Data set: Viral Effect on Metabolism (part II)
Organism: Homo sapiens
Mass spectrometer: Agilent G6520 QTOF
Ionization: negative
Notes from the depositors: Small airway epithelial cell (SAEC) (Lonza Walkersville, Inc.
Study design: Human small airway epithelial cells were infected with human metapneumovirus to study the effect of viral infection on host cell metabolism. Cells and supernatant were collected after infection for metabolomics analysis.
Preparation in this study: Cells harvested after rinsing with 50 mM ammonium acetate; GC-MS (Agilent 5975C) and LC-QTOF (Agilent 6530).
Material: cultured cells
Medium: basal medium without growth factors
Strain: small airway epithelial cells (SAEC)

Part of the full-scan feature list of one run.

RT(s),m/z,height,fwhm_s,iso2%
1028,408.280,3.1e3,152,-
1028,276.221,1.4e3,25,-
1028,235.180,1.3e3,52,-
1028,391.250,1.3e3,84,-
1029,419.270,1.0e3,14,-
1030,463.288,1.8e3,13,-
1030,186.998,1.7e3,16,-
1030,624.408,1.1e3,55,-
1030,230.993,1.0e3,9,-
1031,155.947,1.6e3,50,-
1031,114.926,1.6e3,93,-
1031,94.981,1.1e3,35,-
1032,210.915,1.8e3,34,-
1032,227.203,1.5e3,9,-
1032,304.171,1.2e3,34,-
1032,116.928,1.1e3,11,-
1032,418.249,1.1e3,49,-
1032,297.202,1.0e3,41,-
1033,261.125,1.1e3,18,-
1034,229.046,2.0e3,10,-
1034,171.138,1.6e3,31,-
1034,263.037,1.6e3,23,-
1035,249.019,2.9e3,19,-
1035,261.071,1.7e3,12,-
1035,194.936,1.7e3,10,-
1035,196.995,1.3e3,11,-
1035,583.342,1.2e3,17,-
1035,281.248,1.0e3,85,-
1036,432.265,1.3e3,29,-
1036,448.268,1.1e3,11,-
1037,258.920,2.0e3,10,-
1037,450.312,1.6e3,70,-
1037,318.261,1.5e3,56,-
1037,591.334,1.2e3,20,-
1037,236.864,1.1e3,37,-
1038,461.289,1.5e3,69,-
1039,174.059,1.5e3,42,-
1040,232.924,3.5e3,34,-
1040,173.958,2.7e3,42,-
1040,192.903,1.3e3,87,-
1041,476.334,2.3e3,154,-
1041,303.082,2.3e3,8,-
1041,489.272,1.9e3,9,-
1041,209.068,1.3e3,31,-
1042,253.020,2.8e3,37,-
1042,284.267,1.8e3,99,-
1042,409.278,1.2e3,43,-
1042,475.300,1.1e3,36,-
1043,227.201,1.7e3,27,-
1043,609.351,1.4e3,38,-
1046,122.975,3.4e3,6,-
1046,247.068,3.0e3,6,-
1046,132.945,2.5e3,6,-
1046,187.012,1.3e3,6,-
1046,409.296,1.3e3,5,-
1046,171.149,1.2e3,6,-
1046,369.038,1.1e3,6,-
1047,233.058,3.6e3,6,-
1047,116.969,2.7e3,6,-
1047,582.397,2.3e3,6,-
1047,450.334,1.8e3,6,-
1047,174.071,1.5e3,6,-
1047,307.093,1.2e3,6,-
1047,419.297,1.1e3,6,-
1048,193.064,2.7e3,6,-
1048,285.061,2.7e3,6,-
1048,253.034,2.4e3,6,-
1048,156.957,1.6e3,6,-
1048,263.051,1.4e3,5,-
1048,487.303,1.3e3,6,-
1048,583.372,1.3e3,6,-
1048,342.049,1.3e3,4,-
1048,418.269,1.2e3,4,-
1048,609.384,1.2e3,6,-
1048,391.270,1.2e3,4,-
1048,755.488,1.0e3,6,-
1048,297.216,1.0e3,5,-
1049,416.290,3.1e3,6,-
1049,204.925,3.0e3,6,-
1049,286.085,2.6e3,5,-
1049,473.306,2.5e3,6,-
1049,167.034,1.9e3,5,-
1049,326.077,1.6e3,6,-
1049,123.043,1.2e3,6,-
1050,476.357,2.4e3,6,-
1050,188.948,1.7e3,6,-
1050,599.407,1.5e3,6,-
1050,116.080,1.5e3,6,-
1050,365.238,1.5e3,15,-
1054,487.283,1.6e3,19,-
1054,445.287,1.2e3,28,-
1054,235.182,1.1e3,7,-
1055,204.913,3.5e3,70,-
1055,447.273,3.3e3,261,-
1055,202.054,1.2e3,65,-
1055,347.212,1.2e3,66,-
1056,122.968,3.2e3,144,-
1056,489.273,1.8e3,9,-
1056,450.315,1.7e3,10,-
1056,263.038,1.4e3,36,-
